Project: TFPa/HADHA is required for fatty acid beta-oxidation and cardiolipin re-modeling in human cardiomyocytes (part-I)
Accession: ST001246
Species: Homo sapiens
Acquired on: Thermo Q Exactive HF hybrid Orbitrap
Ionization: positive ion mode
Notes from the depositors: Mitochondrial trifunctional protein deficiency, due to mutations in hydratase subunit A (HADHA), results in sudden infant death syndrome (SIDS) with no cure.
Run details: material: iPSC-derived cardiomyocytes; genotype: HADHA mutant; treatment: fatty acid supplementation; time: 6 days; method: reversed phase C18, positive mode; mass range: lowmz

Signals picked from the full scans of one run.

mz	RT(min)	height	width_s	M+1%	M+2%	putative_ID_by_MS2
149.0232	0.15	3.1e6	8	-	-	C8H5O3+
149.0232	0.19	2.6e6	5	-	-	C8H5O3+
149.0233	0.30	2.7e6	4	-	-	C8H5O3+
149.0232	0.37	2.5e6	5	-	-	C8H5O3+
137.0457	0.38	6.0e6	3	-	-
159.0275	0.38	3.0e6	1	-	-
203.0525	0.38	9.6e6	1	-	-
162.1123	0.40	2.4e7	2	8	-	C7H16NO3+
204.1229	0.40	9.8e6	2	10	-	C9H18NO4+
157.1698	0.40	3.3e6	2	7	-	C9H21N2+
132.1018	0.40	3.0e6	2	8	-
218.1385	0.40	2.8e6	2	10	-
226.9512	0.40	2.0e6	2	-	-
192.1593	0.40	3.0e7	2	10	-	Triisopropanolamine, C9H21NO3 [M+H]+
246.1698	0.40	5.4e6	3	12	-
239.1752	0.40	4.8e6	2	15	-
170.0810	0.41	2.8e7	2	9	1	C8H11NO3 [M+H]+
123.0552	0.41	6.4e6	3	7	-
158.0269	0.41	5.2e6	10	-	-
195.1226	0.41	3.6e6	2	8	-
173.0783	0.41	2.6e6	2	8	-
152.0705	0.41	2.1e6	2	6	-	C8H10NO2+
151.0964	0.41	2.1e6	2	7	-
139.0501	0.41	2.0e6	2	6	-
172.1331	0.44	3.0e6	2	8	-	C9H18NO2+
149.0233	0.45	3.0e6	8	-	-	C8H5O3+
133.0759	0.45	2.6e6	2	8	6
163.1327	0.45	2.3e6	3	-	-
367.1320	0.46	2.4e6	2	19	-
244.1906	0.49	1.3e7	2	13	-	C13H26NO3+
207.1590	0.49	1.3e7	2	11	1	C10H23O4+
226.1800	0.49	1.0e7	2	15	-
289.2483	0.49	4.6e6	2	17	-	C15H33N2O3+
224.1855	0.49	3.0e6	2	10	-	C10H26NO4+
252.2167	0.49	2.7e6	2	14	-
163.1327	0.50	1.2e7	2	9	-
324.2167	0.52	2.9e6	12	-	-	C18H30NO4+
187.1262	0.55	1.3e7	2	10	4
149.0233	0.56	2.7e6	3	-	-	C8H5O3+
158.0269	0.59	5.1e6	30	-	-
149.0232	0.61	2.6e6	5	-	-	C8H5O3+
393.2856	0.63	1.8e9	2	24	3
376.2588	0.63	4.7e8	2	23	3	C21H34N3O3+
421.3166	0.63	1.4e8	2	26	3
463.3636	0.63	1.3e8	3	27	5
768.5372	0.63	8.3e7	2	45	14
477.3793	0.63	4.9e7	3	28	5
751.5108	0.63	2.6e7	2	57	12
449.3479	0.63	1.1e7	2	22	-
291.1934	0.63	4.2e6	2	-	-
491.3947	0.63	3.8e6	2	40	-
398.2402	0.63	3.1e6	2	-	-
361.2352	0.63	2.7e6	2	-	-
796.5689	0.63	2.6e6	2	43	-
436.3164	0.63	2.5e6	2	-	-
773.4920	0.63	2.2e6	2	-	-
460.2690	0.67	6.9e6	2	29	5	C26H38NO6+
432.2376	0.67	4.8e6	2	30	-
415.2111	0.67	3.9e6	2	25	-
344.2793	0.69	2.4e6	2	23	-
149.0233	0.70	2.6e6	5	-	-	C8H5O3+
318.2402	0.70	1.9e6	1	-	-	C18H33NNaO2+
341.2797	0.70	3.3e7	2	20	3	CUDA (internal standard), C19H36N2O3 [M+H]+
428.3844	0.70	2.2e6	2	23	-	C24H50N3O3+
163.1327	0.71	2.3e6	5	-	-
278.2477	0.74	7.2e6	2	21	2	C18H32NO+
318.2402	0.74	4.1e6	2	19	-	C18H33NNaO2+
370.2949	0.74	2.7e6	2	23	-	CAR 14:1, C21H39NO4 [M+H]+
341.3160	0.74	2.5e6	2	23	-
392.2541	0.75	3.1e6	5	24	-	C21H34N3O4+
163.1328	0.78	2.5e6	24	-	-
149.0233	0.94	3.5e6	13	-	-	C8H5O3+
280.2634	0.97	6.4e6	3	18	2
320.2558	0.97	3.9e6	3	21	2	C18H35NNaO2+
343.3318	0.97	3.2e6	3	21	2
267.1855	0.99	2.2e7	2	16	1	C18H23N2+
372.3106	0.99	6.5e6	3	25	3
304.2997	0.99	2.0e6	2	25	-	C21H38N+
286.2738	1.00	1.8e7	2	19	2
308.2558	1.00	1.0e7	2	18	1	C17H35NNaO2+
268.2632	1.00	5.4e6	2	17	-
416.3367	1.01	2.6e6	3	27	4	CAR 16:0;O, C23H45NO5 [M+H]+
296.2583	1.05	3.3e6	4	20	2	C18H34NO2+
158.0270	1.12	5.1e6	10	-	-
296.2583	1.12	2.3e6	3	21	-	C18H34NO2+
269.2011	1.13	7.4e6	2	19	1	6PPD, C18H24N2 [M+H]+
398.3263	1.13	6.7e6	3	24	4	CAR 16:1, C23H43NO4 [M+H]+
442.3525	1.15	3.0e6	3	28	5	CAR 18:1;O, C25H47NO5 [M+H]+
466.2926	1.23	9.5e6	2	24	4	LPE 17:1, C22H44NO7P [M+H]+
158.0270	1.23	5.3e6	19	-	-
300.2895	1.24	3.5e6	2	18	-
448.3418	1.24	3.4e6	2	28	5	CAR 20:4, C27H45NO4 [M+H]+
149.0233	1.24	3.2e6	17	-	-	C8H5O3+
424.3418	1.26	7.9e6	3	27	4	C25H46NO4+
496.3395	1.35	1.1e7	2	27	5	LPC 16:0, C24H50NO7P [M+H]+
149.0233	1.36	3.4e6	8	-	-	C8H5O3+
478.3216	1.42	9.4e6	2	36	6	C33H40N3+
149.0233	1.43	3.4e6	5	-	-	C8H5O3+
163.1328	1.47	2.5e6	28	-	-
375.3215	1.48	2.4e6	2	24	1	C20H43N2O4+
228.2322	1.48	1.9e6	2	14	-
149.0233	1.50	4.9e6	3	-	-	C8H5O3+
400.3419	1.50	3.7e7	2	25	4	CAR 16:0, C23H45NO4 [M+H]+
522.3552	1.50	2.9e6	2	27	5	LPC 18:1, C26H52NO7P [M+H]+
510.3551	1.54	4.0e6	3	26	4
149.0233	1.54	3.8e6	3	-	-	C8H5O3+
163.1327	1.63	2.5e6	3	-	-
256.2997	1.65	2.1e6	3	16	-	C17H38N+
426.3574	1.66	3.3e7	3	28	4	C25H48NO4+
510.3551	1.68	5.7e7	3	28	5
532.3371	1.69	6.2e6	2	27	6
174.1277	1.70	5.1e6	3	11	-	2,2,4-Trimethyl-1,2-dihydroquinoline, C12H15N [M+H]+
163.1327	1.72	2.3e6	4	-	-
149.0233	1.76	4.8e6	15	-	-	C8H5O3+
163.1328	1.81	2.6e6	13	-	-
149.0233	1.85	5.8e6	5	8	-	C8H5O3+
302.2453	1.87	1.5e7	4	18	2
325.3211	1.87	1.2e7	4	21	2
280.2633	1.87	1.2e8	3	19	2	C18H34NO+
559.5195	1.87	9.6e6	3	43	8	C36H67N2O2+
263.2368	1.87	6.9e6	3	18	2	C18H31O+
158.0270	1.93	5.3e6	11	-	-
141.0004	1.93	2.3e6	74	-	-
163.1328	1.98	2.5e6	11	-	-
524.3710	2.08	4.9e6	3	31	6	LPC 18:0, C26H54NO7P [M+H]+
149.0233	2.11	4.9e6	11	-	-	C8H5O3+
158.0270	2.18	5.4e6	18	-	-
650.4391	2.22	2.5e6	5	39	8
163.1328	2.23	2.6e6	8	-	-
256.2634	2.25	4.3e7	3	18	1	C16H34NO+
428.3732	2.25	9.4e6	3	27	4
511.5195	2.25	6.1e6	2	34	6	C32H67N2O2+
158.0270	2.26	4.7e6	1	-	-
278.2454	2.26	2.4e6	3	16	-
158.0270	2.31	5.5e6	3	-	-
163.1328	2.36	2.6e6	13	-	-
301.1409	2.39	4.4e6	33	-	-
324.2168	2.41	4.5e6	107	19	-	C18H30NO4+
327.3368	2.44	4.3e6	5	24	-
282.2790	2.46	5.1e8	3	19	2	C18H36NO+
563.5509	2.46	1.5e8	3	40	8	C36H71N2O2+
265.2525	2.46	5.1e6	3	18	-	C18H33O+
585.5328	2.46	3.0e6	3	44	7
299.3055	2.46	2.2e6	3	20	-
304.2609	2.46	3.5e7	3	20	2
149.0233	2.46	7.8e6	21	-	-	C8H5O3+
158.0270	2.49	5.4e6	3	-	-
163.1328	2.49	2.6e6	14	-	-
149.0234	2.59	6.1e6	6	-	-	C8H5O3+
141.0004	2.65	2.1e6	20	7	-
149.0233	2.76	6.3e6	4	-	-	C8H5O3+
228.1958	2.79	7.8e6	3	14	-	C13H26NO2+
431.3841	2.79	7.2e6	3	26	4	C24H51N2O4+
408.3083	2.79	4.1e6	3	26	3
226.1801	2.79	2.9e6	3	14	-	C13H24NO2+
250.1777	2.79	2.0e6	3	14	-
149.0233	2.81	6.7e6	3	-	-	C8H5O3+
554.1759	2.81	3.9e6	2	51	32
367.2817	2.85	2.3e6	2	21	3
158.0270	2.89	5.8e6	14	-	-
431.3843	2.94	8.1e6	2	27	4
228.1959	2.94	8.4e6	2	15	-	C13H26NO2+
408.3084	2.94	6.1e6	2	24	3
244.1908	2.94	2.9e6	2	16	-	C13H26NO3+
367.2818	2.96	2.8e7	3	21	3
149.0234	2.96	1.1e7	10	-	-	C8H5O3+
345.2999	2.96	2.7e6	2	24	-
362.3265	2.96	2.4e6	2	19	-
158.0270	3.04	6.2e6	6	-	-
301.1410	3.06	7.1e6	7	-	-
284.2947	3.09	1.0e8	2	20	2
567.5823	3.09	2.3e7	2	41	8
306.2767	3.09	5.4e6	2	20	-
381.2998	3.11	2.6e7	2	25	3	C23H41O4+
149.0234	3.11	1.7e7	10	-	-	C8H5O3+
489.2799	3.11	2.3e6	4	28	-
416.3370	3.13	1.4e8	3	25	4	C23H46NO5+
421.2922	3.13	1.2e8	4	25	4
339.2894	3.13	1.1e7	2	21	3	C21H39O3+
399.3105	3.13	5.3e6	4	27	4	C23H43O5+
819.5959	3.13	4.0e6	3	47	11
437.2663	3.13	3.9e6	3	22	6
444.3682	3.14	9.0e6	3	25	4
479.2510	3.14	2.2e6	4	25	31
310.3104	3.17	5.5e6	3	22	2
324.2169	3.19	6.3e6	12	-	-	C18H30NO4+
436.3420	3.19	3.9e6	11	-	-
381.2974	3.23	4.3e6	2	24	3
149.0234	3.26	1.5e7	14	-	-	C8H5O3+
186.0581	3.26	5.2e6	12	-	-
301.1410	3.27	7.9e6	10	18	-
413.2661	3.27	5.0e6	10	25	-
478.3891	3.27	2.7e6	12	31	4
366.2638	3.27	1.9e6	26	24	-	C21H36NO4+
628.1947	3.30	8.5e6	2	53	40
902.3943	3.34	2.3e8	2	60	16
885.3678	3.34	1.9e8	2	57	18
902.8952	3.34	4.5e7	2	28	-
225.5943	3.34	2.3e6	2	15	-
221.3379	3.34	2.0e6	2	18	-
